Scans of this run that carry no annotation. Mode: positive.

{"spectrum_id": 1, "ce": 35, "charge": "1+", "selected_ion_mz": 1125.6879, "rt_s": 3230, "mass": [864.550, 995.693, 996.631, 1038.510, 1039.659, 1066.573, 1067.649, 1096.690, 1097.725, 1106.658, 1107.639], "relInt": [2, 6, 6, 3, 4, 91, 100, 3, 4, 19, 26]}

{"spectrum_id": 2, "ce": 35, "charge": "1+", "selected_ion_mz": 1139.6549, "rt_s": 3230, "mass": [1010.723, 1053.647, 1081.032, 1081.681, 1111.776, 1121.646], "relInt": [4, 3, 10, 100, 2, 40]}

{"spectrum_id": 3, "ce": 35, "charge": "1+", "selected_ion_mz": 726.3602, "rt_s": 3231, "mass": [257.260, 399.329, 451.465, 485.148, 541.305, 553.846, 584.542, 595.484, 609.344, 613.370, 614.302, 675.536, 677.507, 707.229], "relInt": [3, 4, 6, 9, 2, 4, 5, 5, 100, 10, 12, 2, 5, 8]}

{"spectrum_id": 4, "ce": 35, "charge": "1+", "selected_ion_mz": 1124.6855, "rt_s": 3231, "mass": [863.554, 994.638, 995.733, 1037.658, 1038.723, 1062.857, 1065.667, 1066.622, 1067.467, 1095.646, 1096.689, 1105.695, 1106.638], "relInt": [2, 6, 7, 3, 3, 2, 100, 95, 2, 3, 3, 24, 27]}

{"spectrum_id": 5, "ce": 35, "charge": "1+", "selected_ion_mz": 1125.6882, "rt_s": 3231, "mass": [864.576, 995.640, 996.720, 1038.561, 1039.604, 1066.568, 1067.634, 1096.709, 1097.760, 1106.645, 1107.666], "relInt": [2, 8, 5, 4, 4, 100, 78, 4, 3, 23, 23]}

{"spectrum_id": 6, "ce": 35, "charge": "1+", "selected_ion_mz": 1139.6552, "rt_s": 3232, "mass": [1010.622, 1053.635, 1081.589, 1111.695, 1121.610], "relInt": [5, 3, 100, 3, 38]}

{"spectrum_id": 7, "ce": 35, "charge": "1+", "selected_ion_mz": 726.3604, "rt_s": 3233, "mass": [413.460, 416.247, 433.473, 455.094, 477.418, 484.579, 503.280, 519.296, 558.636, 563.493, 596.595, 609.170, 612.675, 614.434, 627.382, 628.826, 689.451, 708.346, 709.457], "relInt": [4, 7, 3, 3, 8, 5, 5, 9, 7, 4, 16, 100, 2, 10, 11, 4, 11, 17, 11]}

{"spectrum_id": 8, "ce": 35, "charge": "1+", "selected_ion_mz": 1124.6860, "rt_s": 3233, "mass": [863.439, 864.508, 898.690, 994.577, 995.604, 1037.696, 1038.693, 1065.704, 1066.660, 1095.712, 1096.705, 1105.704, 1106.674], "relInt": [3, 2, 2, 7, 6, 3, 4, 100, 94, 4, 3, 23, 24]}

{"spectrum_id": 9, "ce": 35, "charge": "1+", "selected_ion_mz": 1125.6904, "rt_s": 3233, "mass": [864.578, 995.672, 996.725, 1038.662, 1039.655, 1066.599, 1067.657, 1096.596, 1097.709, 1106.632, 1107.689], "relInt": [2, 7, 6, 4, 4, 100, 79, 4, 4, 22, 21]}

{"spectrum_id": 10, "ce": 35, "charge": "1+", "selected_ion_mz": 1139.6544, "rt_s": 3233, "mass": [1010.562, 1053.602, 1081.592, 1111.645, 1121.024, 1121.706], "relInt": [4, 3, 100, 3, 2, 36]}

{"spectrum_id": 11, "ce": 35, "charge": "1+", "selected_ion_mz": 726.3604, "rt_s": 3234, "mass": [357.333, 376.372, 387.224, 413.020, 468.272, 471.688, 484.550, 512.942, 563.555, 596.727, 609.142, 612.367, 613.655, 614.620, 640.120, 665.721, 666.902, 673.390, 677.199, 707.568, 708.517, 709.763], "relInt": [6, 4, 4, 8, 8, 7, 3, 17, 4, 17, 100, 3, 30, 21, 22, 10, 8, 8, 8, 8, 7, 7]}

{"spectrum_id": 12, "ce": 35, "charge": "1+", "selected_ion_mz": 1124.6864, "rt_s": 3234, "mass": [863.549, 864.617, 898.630, 994.612, 995.583, 1037.721, 1038.691, 1065.670, 1066.644, 1095.667, 1096.683, 1105.672, 1106.678], "relInt": [3, 2, 2, 8, 8, 3, 4, 100, 98, 3, 3, 24, 25]}

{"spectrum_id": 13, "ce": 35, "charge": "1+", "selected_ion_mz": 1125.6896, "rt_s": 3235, "mass": [995.525, 996.650, 1038.725, 1039.662, 1066.643, 1067.662, 1096.720, 1097.804, 1106.673, 1107.684], "relInt": [8, 4, 3, 3, 100, 65, 3, 2, 24, 18]}

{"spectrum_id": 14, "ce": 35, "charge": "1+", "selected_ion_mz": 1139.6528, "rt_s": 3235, "mass": [1010.583, 1053.623, 1081.566, 1111.570, 1121.635], "relInt": [3, 3, 100, 3, 39]}

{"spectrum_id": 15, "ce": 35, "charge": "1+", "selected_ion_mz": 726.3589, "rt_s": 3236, "mass": [243.199, 335.379, 351.153, 415.311, 427.721, 445.535, 469.076, 514.226, 515.655, 537.376, 557.309, 563.487, 594.387, 597.455, 607.189, 609.348, 613.179, 614.395, 628.863, 631.311, 640.708, 677.475, 695.475, 707.484, 708.339, 709.456], "relInt": [3, 4, 12, 3, 3, 5, 4, 4, 3, 3, 11, 4, 4, 4, 2, 100, 9, 11, 6, 3, 4, 5, 3, 15, 36, 21]}

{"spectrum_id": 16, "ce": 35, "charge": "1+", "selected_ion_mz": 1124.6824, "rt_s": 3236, "mass": [863.577, 898.689, 994.633, 995.635, 1037.711, 1038.619, 1062.743, 1065.655, 1066.648, 1095.600, 1096.749, 1105.647, 1106.584], "relInt": [2, 2, 7, 8, 3, 4, 2, 92, 100, 3, 3, 21, 26]}

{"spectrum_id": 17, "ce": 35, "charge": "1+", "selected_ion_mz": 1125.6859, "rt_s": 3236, "mass": [864.551, 899.492, 995.623, 996.597, 1038.834, 1039.742, 1066.073, 1066.724, 1067.660, 1096.682, 1097.696, 1106.660, 1107.701], "relInt": [3, 3, 8, 6, 5, 2, 15, 100, 98, 4, 3, 27, 28]}

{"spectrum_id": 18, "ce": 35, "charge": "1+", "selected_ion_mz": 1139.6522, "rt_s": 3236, "mass": [1010.775, 1053.548, 1081.592, 1111.764, 1121.642], "relInt": [3, 3, 100, 2, 38]}

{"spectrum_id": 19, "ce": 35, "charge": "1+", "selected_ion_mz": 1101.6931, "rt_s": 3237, "mass": [339.299, 357.250, 485.362, 486.339, 504.316, 514.273, 584.255, 598.503, 599.328, 607.433, 616.337, 647.316, 665.349, 745.363, 816.409, 873.026, 891.376, 892.368, 970.479, 988.504, 990.605, 1043.564, 1073.479, 1074.651, 1083.600], "relInt": [4, 3, 40, 7, 5, 3, 3, 2, 2, 12, 3, 32, 100, 4, 2, 5, 12, 7, 13, 3, 2, 25, 13, 3, 33]}

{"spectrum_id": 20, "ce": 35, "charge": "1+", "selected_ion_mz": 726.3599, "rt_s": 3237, "mass": [387.228, 406.174, 413.294, 468.271, 471.424, 488.798, 513.451, 546.418, 563.943, 578.655, 596.238, 597.617, 607.366, 608.576, 609.246, 611.580, 613.256, 614.067, 626.822, 635.374, 639.464, 653.450, 659.204, 680.742, 694.414, 707.570, 708.704], "relInt": [2, 5, 5, 7, 5, 2, 8, 3, 5, 7, 2, 4, 2, 4, 100, 3, 14, 11, 12, 3, 11, 6, 6, 5, 5, 6, 5]}

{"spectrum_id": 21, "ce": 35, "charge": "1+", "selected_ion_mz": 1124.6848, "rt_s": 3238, "mass": [863.392, 864.592, 994.636, 995.699, 1037.651, 1038.611, 1065.651, 1066.618, 1095.621, 1096.581, 1105.654, 1106.653], "relInt": [2, 2, 6, 6, 3, 4, 81, 100, 3, 4, 19, 23]}

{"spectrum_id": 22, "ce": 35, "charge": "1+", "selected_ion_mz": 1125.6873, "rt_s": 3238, "mass": [995.632, 996.698, 1038.707, 1039.654, 1066.657, 1067.675, 1096.639, 1106.654, 1107.681], "relInt": [7, 3, 3, 2, 100, 51, 4, 23, 14]}

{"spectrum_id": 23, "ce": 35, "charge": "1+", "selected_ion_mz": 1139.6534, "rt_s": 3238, "mass": [1010.504, 1053.650, 1080.983, 1081.628, 1111.606, 1121.601], "relInt": [3, 3, 8, 100, 3, 40]}

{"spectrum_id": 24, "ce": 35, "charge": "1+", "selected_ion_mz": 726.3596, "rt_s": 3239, "mass": [262.176, 273.953, 325.401, 367.227, 416.269, 461.295, 483.783, 484.411, 498.303, 510.113, 531.779, 550.398, 558.224, 563.590, 567.687, 589.387, 597.365, 608.369, 609.288, 613.468, 614.701, 627.466, 651.382, 673.453, 689.611, 694.385, 695.134, 707.793], "relInt": [15, 7, 4, 6, 4, 7, 4, 8, 3, 3, 6, 5, 7, 4, 9, 6, 4, 15, 100, 11, 3, 3, 5, 3, 11, 7, 4, 17]}

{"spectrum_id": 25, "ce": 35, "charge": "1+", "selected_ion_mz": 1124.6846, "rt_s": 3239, "mass": [863.504, 864.574, 994.558, 995.584, 1037.728, 1038.746, 1065.655, 1066.665, 1095.613, 1096.651, 1105.681, 1106.675], "relInt": [3, 2, 7, 6, 4, 4, 98, 100, 3, 4, 21, 24]}

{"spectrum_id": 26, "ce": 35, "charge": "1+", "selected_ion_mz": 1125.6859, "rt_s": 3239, "mass": [864.548, 995.664, 996.659, 1038.623, 1039.676, 1065.871, 1066.686, 1067.655, 1096.632, 1097.756, 1106.642, 1107.642], "relInt": [2, 6, 6, 4, 3, 11, 100, 81, 4, 3, 23, 22]}

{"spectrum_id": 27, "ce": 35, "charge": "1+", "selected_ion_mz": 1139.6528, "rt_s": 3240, "mass": [1010.583, 1053.624, 1081.592, 1111.686, 1121.626], "relInt": [4, 3, 100, 3, 39]}

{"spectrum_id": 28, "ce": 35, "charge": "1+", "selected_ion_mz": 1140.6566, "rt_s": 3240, "mass": [1010.602, 1011.535, 1053.567, 1054.642, 1081.597, 1082.617, 1111.670, 1112.758, 1121.647, 1122.676], "relInt": [4, 5, 3, 3, 77, 100, 3, 3, 28, 40]}

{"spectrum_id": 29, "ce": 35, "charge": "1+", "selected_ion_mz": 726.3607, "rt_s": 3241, "mass": [223.870, 466.675, 472.344, 485.162, 558.108, 560.478, 575.633, 609.232, 613.568, 614.604, 625.329, 626.938, 638.219, 668.337, 679.795, 695.230, 707.095, 708.489], "relInt": [2, 8, 3, 3, 4, 6, 2, 100, 27, 8, 2, 7, 4, 2, 5, 2, 10, 9]}

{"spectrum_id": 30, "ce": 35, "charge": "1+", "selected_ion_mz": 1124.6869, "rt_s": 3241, "mass": [864.476, 994.634, 995.527, 1038.691, 1065.648, 1066.651, 1096.642, 1105.873, 1106.681], "relInt": [2, 3, 5, 3, 32, 100, 4, 8, 24]}

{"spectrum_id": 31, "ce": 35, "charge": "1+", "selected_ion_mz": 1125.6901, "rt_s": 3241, "mass": [995.675, 996.636, 1038.712, 1039.698, 1066.616, 1067.643, 1096.635, 1097.679, 1106.675, 1107.669], "relInt": [6, 5, 3, 3, 100, 84, 3, 3, 23, 23]}

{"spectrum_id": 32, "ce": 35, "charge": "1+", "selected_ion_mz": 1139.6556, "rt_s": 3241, "mass": [1010.590, 1053.531, 1081.567, 1111.585, 1121.569], "relInt": [3, 3, 100, 3, 39]}

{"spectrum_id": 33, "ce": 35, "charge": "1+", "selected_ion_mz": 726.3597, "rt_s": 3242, "mass": [286.177, 429.756, 467.472, 469.172, 475.302, 497.322, 514.422, 528.585, 540.361, 545.594, 555.210, 564.739, 578.618, 595.472, 597.533, 608.626, 609.433, 612.684, 614.339, 626.452, 627.542, 628.446, 667.617, 676.464, 679.488, 693.321, 707.840, 708.541], "relInt": [16, 6, 5, 7, 6, 2, 3, 6, 3, 5, 8, 3, 3, 8, 4, 22, 100, 9, 5, 7, 5, 10, 3, 7, 8, 9, 15, 42]}

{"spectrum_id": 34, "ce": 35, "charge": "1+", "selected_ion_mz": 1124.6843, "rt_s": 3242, "mass": [863.592, 994.517, 995.667, 1037.745, 1038.788, 1065.673, 1066.660, 1095.733, 1096.778, 1105.656, 1106.751], "relInt": [2, 6, 8, 3, 4, 89, 100, 3, 3, 20, 26]}

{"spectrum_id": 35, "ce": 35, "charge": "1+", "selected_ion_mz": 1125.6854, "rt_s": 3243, "mass": [995.082, 995.726, 996.657, 1038.722, 1039.709, 1066.619, 1067.633, 1096.734, 1106.660, 1107.722], "relInt": [2, 4, 4, 4, 2, 100, 65, 3, 23, 17]}

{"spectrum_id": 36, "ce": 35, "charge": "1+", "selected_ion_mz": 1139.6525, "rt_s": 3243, "mass": [1010.747, 1053.609, 1081.042, 1081.658, 1111.597, 1121.607], "relInt": [3, 4, 12, 100, 3, 45]}

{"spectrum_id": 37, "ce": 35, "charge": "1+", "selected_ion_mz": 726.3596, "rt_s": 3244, "mass": [318.291, 331.388, 379.389, 416.424, 463.366, 469.473, 608.177, 609.288, 610.136, 613.560, 626.496, 628.386, 638.647, 640.398, 646.854, 707.543], "relInt": [3, 6, 2, 2, 7, 6, 4, 100, 5, 5, 6, 2, 4, 4, 3, 15]}

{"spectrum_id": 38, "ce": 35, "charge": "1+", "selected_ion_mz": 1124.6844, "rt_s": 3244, "mass": [863.499, 898.626, 994.603, 995.664, 1037.680, 1038.661, 1065.644, 1066.636, 1095.618, 1096.617, 1105.699, 1106.659], "relInt": [3, 2, 7, 6, 3, 3, 100, 85, 3, 3, 23, 23]}

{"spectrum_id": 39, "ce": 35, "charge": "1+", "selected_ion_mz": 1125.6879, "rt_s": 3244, "mass": [995.756, 996.803, 1038.695, 1039.615, 1066.638, 1067.656, 1096.792, 1097.856, 1106.635, 1107.679], "relInt": [6, 7, 4, 4, 100, 93, 3, 4, 22, 27]}

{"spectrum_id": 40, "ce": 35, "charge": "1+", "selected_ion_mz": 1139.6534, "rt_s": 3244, "mass": [1010.546, 1053.764, 1081.580, 1111.631, 1121.175, 1121.812], "relInt": [3, 3, 100, 3, 4, 34]}

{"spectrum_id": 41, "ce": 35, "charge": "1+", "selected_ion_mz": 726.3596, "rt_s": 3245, "mass": [444.292, 463.498, 485.262, 527.001, 597.656, 609.243, 613.622, 614.421, 673.322, 681.354, 707.697, 708.502, 709.477], "relInt": [8, 6, 4, 2, 3, 100, 18, 3, 3, 9, 12, 7, 4]}

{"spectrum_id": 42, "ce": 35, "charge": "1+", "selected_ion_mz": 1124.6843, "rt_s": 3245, "mass": [863.539, 864.503, 898.430, 994.710, 995.745, 1037.825, 1038.680, 1062.810, 1065.758, 1066.679, 1095.626, 1096.712, 1105.656, 1106.721], "relInt": [3, 3, 2, 6, 8, 3, 3, 2, 84, 100, 3, 5, 21, 29]}

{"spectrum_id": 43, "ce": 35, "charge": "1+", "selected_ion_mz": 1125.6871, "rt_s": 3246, "mass": [995.601, 996.611, 1038.688, 1039.612, 1066.578, 1067.647, 1096.580, 1097.745, 1106.653, 1107.721], "relInt": [7, 5, 3, 3, 100, 75, 3, 3, 22, 20]}

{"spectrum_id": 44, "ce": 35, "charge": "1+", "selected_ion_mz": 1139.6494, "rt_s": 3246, "mass": [1010.674, 1053.702, 1081.591, 1111.599, 1121.644], "relInt": [4, 3, 100, 3, 40]}

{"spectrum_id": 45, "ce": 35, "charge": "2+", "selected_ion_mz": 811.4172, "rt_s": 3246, "mass": [308.157, 456.289, 666.154, 666.865, 679.761, 680.586, 722.379, 723.130, 727.688, 728.629, 736.683, 737.482, 787.876, 788.677, 793.160, 793.775, 794.439, 801.760, 994.396, 995.396, 1065.503, 1066.484, 1164.531, 1165.529, 1166.580, 1221.690, 1222.639, 1223.657], "relInt": [2, 2, 14, 3, 18, 42, 6, 10, 4, 3, 100, 27, 8, 13, 5, 5, 2, 4, 3, 3, 6, 5, 13, 11, 4, 6, 6, 3]}

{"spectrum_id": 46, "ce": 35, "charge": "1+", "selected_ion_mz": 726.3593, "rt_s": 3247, "mass": [228.180, 319.296, 417.235, 548.187, 563.470, 593.832, 597.756, 609.275, 612.446, 613.815, 625.651, 681.637, 707.393, 708.250, 709.045], "relInt": [3, 2, 5, 4, 4, 3, 5, 100, 9, 7, 6, 9, 4, 8, 2]}

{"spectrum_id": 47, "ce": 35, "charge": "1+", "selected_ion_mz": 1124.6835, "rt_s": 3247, "mass": [994.562, 995.601, 1037.739, 1038.689, 1062.891, 1065.799, 1066.699, 1067.664, 1095.740, 1096.746, 1105.765, 1106.807], "relInt": [5, 7, 3, 3, 2, 76, 100, 3, 3, 4, 18, 25]}

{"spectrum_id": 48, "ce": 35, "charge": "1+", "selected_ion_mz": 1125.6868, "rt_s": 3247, "mass": [995.620, 996.678, 1038.688, 1039.592, 1066.597, 1067.615, 1096.626, 1097.677, 1106.642, 1107.672], "relInt": [4, 5, 2, 3, 100, 64, 3, 2, 22, 18]}

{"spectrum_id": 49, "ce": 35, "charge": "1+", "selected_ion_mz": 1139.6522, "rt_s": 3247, "mass": [1010.553, 1053.535, 1081.603, 1111.601, 1121.622], "relInt": [5, 3, 100, 3, 38]}

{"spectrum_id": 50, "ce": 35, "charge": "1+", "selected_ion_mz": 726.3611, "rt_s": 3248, "mass": [261.329, 327.240, 389.191, 429.182, 513.866, 515.211, 536.331, 557.656, 578.836, 584.634, 595.643, 608.248, 609.296, 613.515, 614.787, 628.626, 639.440, 647.407, 666.898, 680.714, 707.673], "relInt": [5, 3, 7, 3, 13, 3, 6, 5, 9, 5, 3, 10, 100, 13, 5, 4, 10, 7, 3, 4, 14]}

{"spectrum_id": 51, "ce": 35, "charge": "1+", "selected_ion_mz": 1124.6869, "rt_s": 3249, "mass": [863.484, 898.590, 994.595, 995.631, 1037.693, 1038.665, 1065.703, 1066.639, 1095.705, 1096.641, 1105.690, 1106.671], "relInt": [2, 2, 7, 7, 3, 4, 100, 94, 4, 4, 22, 26]}

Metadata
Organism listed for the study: Brassica oleracea var. capitata
Acquired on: LTQ-FT (Thermo Fisher Scientific)
Sample: tissue: leaf; cultivar: YR Tenkuu; organism: Brassica oleracea var. capitata
Data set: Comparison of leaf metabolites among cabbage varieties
